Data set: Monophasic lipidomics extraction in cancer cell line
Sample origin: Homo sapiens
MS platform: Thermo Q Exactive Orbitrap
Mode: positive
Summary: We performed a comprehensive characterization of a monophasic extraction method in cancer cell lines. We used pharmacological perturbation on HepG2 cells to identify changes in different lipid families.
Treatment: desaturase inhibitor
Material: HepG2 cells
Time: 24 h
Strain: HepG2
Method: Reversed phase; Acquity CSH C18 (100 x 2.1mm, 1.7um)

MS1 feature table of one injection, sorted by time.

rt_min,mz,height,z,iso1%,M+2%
1.94,496.371,2.8e5,-,-,-
1.94,702.537,2.7e5,1,42,-
1.97,492.250,2.6e5,1,25,-
1.98,596.234,2.6e5,-,-,-
1.98,436.282,2.5e5,-,-,-
1.98,658.511,3.4e5,1,36,-
1.98,313.274,1.9e5,-,-,-
2.00,426.358,1.8e6,1,27,4
2.00,434.340,1.2e6,1,23,-
2.00,476.275,9.8e5,1,22,-
2.00,433.332,6.5e5,-,-,-
2.00,415.321,3.6e5,1,30,-
2.02,402.358,2.3e5,1,28,-
2.03,544.338,4.5e5,-,-,-
2.03,614.484,4.1e5,-,-,-
2.04,570.458,5.0e5,1,32,-
2.08,526.432,5.4e5,1,31,-
2.09,556.442,2.4e5,1,31,-
2.10,523.247,4.2e5,-,-,-
2.10,544.364,2.1e5,1,41,-
2.11,502.317,2.6e6,1,33,-
2.11,530.348,5.2e5,1,36,7
2.11,316.321,2.4e5,1,19,-
2.12,572.396,2.1e6,1,41,8
2.12,482.406,5.5e5,1,30,-
2.12,598.350,4.1e5,1,37,15
2.12,512.416,2.8e5,-,-,-
2.12,516.333,2.5e5,1,30,-
2.13,485.290,2.1e6,1,32,6
2.13,529.328,4.5e5,-,-,-
2.13,622.250,2.5e5,1,29,-
2.13,518.265,2.2e5,1,27,-
2.13,558.380,2.1e5,1,33,-
2.13,414.358,2.0e5,1,28,-
2.13,480.344,1.5e6,1,29,5
2.13,502.292,8.4e5,1,26,-
2.13,586.411,6.3e5,1,37,-
2.13,438.380,5.1e5,1,28,-
2.15,601.336,7.3e5,-,-,-
2.17,583.325,8.6e5,1,30,7
